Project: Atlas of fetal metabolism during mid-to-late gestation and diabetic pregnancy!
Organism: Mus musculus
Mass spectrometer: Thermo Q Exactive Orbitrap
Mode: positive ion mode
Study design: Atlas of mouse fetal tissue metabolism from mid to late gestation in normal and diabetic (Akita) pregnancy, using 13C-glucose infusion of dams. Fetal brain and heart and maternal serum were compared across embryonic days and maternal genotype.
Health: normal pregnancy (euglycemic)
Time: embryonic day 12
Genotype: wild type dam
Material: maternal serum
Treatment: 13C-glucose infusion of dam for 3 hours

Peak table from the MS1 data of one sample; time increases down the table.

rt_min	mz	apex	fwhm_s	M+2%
3.70	275.141	8.7e4	19	-
3.70	252.134	5.9e4	39	-
3.70	162.054	5.3e4	35	-
3.70	139.042	5.2e4	32	-
3.70	255.144	3.8e4	35	-
3.70	90.055	3.6e4	51	-
3.70	271.092	2.4e4	32	-
3.70	201.112	1.4e4	23	-
3.75	146.081	8.5e4	104	-
3.75	171.076	6.8e4	48	-
3.75	114.061	3.1e4	29	-
3.75	158.110	2.0e4	13	-
3.75	122.027	1.5e4	23	-
3.75	194.102	1.4e4	29	-
3.75	137.132	1.4e4	13	-
3.75	122.060	1.4e4	35	-
3.81	114.055	2.1e5	16	-
3.81	176.070	1.5e5	26	-
3.81	334.158	6.2e4	45	-
3.81	136.061	4.1e4	39	-
3.81	186.075	3.7e4	42	-
3.81	293.257	3.5e4	26	-
3.81	329.141	3.2e4	48	-
3.81	179.091	3.0e4	42	-
3.81	333.176	2.0e4	17	-
3.81	130.065	1.8e4	38	-
3.81	244.153	1.6e4	16	-
3.81	165.075	1.5e4	13	-
3.81	173.080	1.4e4	16	-
3.86	395.336	7.2e4	26	-
3.86	115.086	4.8e4	16	-
3.86	114.070	4.7e4	32	-
3.86	158.095	4.4e4	36	-
3.86	168.032	2.3e4	26	-
3.86	365.205	1.7e4	48	-
3.92	192.068	3.9e5	23	-
3.92	166.072	2.7e5	26	-
3.92	227.124	9.0e4	23	-
3.92	115.063	8.3e4	33	-
3.92	136.048	7.1e4	29	-
3.92	328.137	6.5e4	55	-
3.92	158.063	3.9e4	32	-
3.92	191.081	3.8e4	20	-
3.92	113.060	3.2e4	42	-
3.92	158.112	2.6e4	13	-
3.92	182.102	2.0e4	29	-
3.92	171.062	1.8e4	26	-
3.92	352.196	1.7e4	16	-
3.92	111.055	1.6e4	77	-
3.97	141.065	3.3e5	36	-
3.97	149.080	1.3e5	29	-
3.97	325.152	1.1e5	29	-
3.97	181.052	1.1e5	32	-
3.97	114.098	9.0e4	22	-
3.97	199.156	8.4e4	26	-
3.97	212.176	7.1e4	48	-
3.97	103.054	6.8e4	13	-
3.97	114.035	6.1e4	22	-
3.97	114.062	5.4e4	16	-
3.97	185.057	5.0e4	36	-
3.97	214.050	4.5e4	19	-
3.97	212.080	3.0e4	29	-
3.97	138.055	2.5e4	48	-
3.97	114.073	2.3e4	23	-
3.97	143.118	2.2e4	32	-
3.97	175.107	2.1e4	55	-
3.97	339.140	2.1e4	22	-
3.97	330.144	2.0e4	35	-
3.97	174.058	1.8e4	29	-
3.97	242.157	1.8e4	39	-
3.97	350.120	1.6e4	26	-
4.02	226.081	2.9e5	35	-
4.02	166.109	2.4e5	19	-
4.02	166.106	2.1e5	29	-
4.02	294.153	1.9e5	29	25
4.02	209.121	1.8e5	29	-
4.02	210.124	1.2e5	29	-
4.02	200.237	1.1e5	36	-
4.02	447.357	1.1e5	36	-
4.02	212.129	9.8e4	26	-
4.02	166.056	8.9e4	16	-
4.02	300.119	8.6e4	51	-
4.02	237.086	7.3e4	22	-
4.02	148.133	5.6e4	22	-
4.02	213.134	5.2e4	26	-
4.02	131.049	5.0e4	23	-
4.02	166.097	4.6e4	19	-
4.02	215.093	4.3e4	74	-
4.02	195.087	3.5e4	64	-
4.02	114.049	3.5e4	20	-
4.02	120.095	3.3e4	23	-
4.02	158.124	3.1e4	32	-
4.02	385.195	2.9e4	26	-
4.02	314.158	2.9e4	16	-
4.02	346.130	2.8e4	19	-
4.02	324.127	2.8e4	29	-
4.02	120.115	2.4e4	16	-
4.02	421.136	2.2e4	16	-
4.02	416.026	2.2e4	45	-
4.02	158.123	2.2e4	26	-
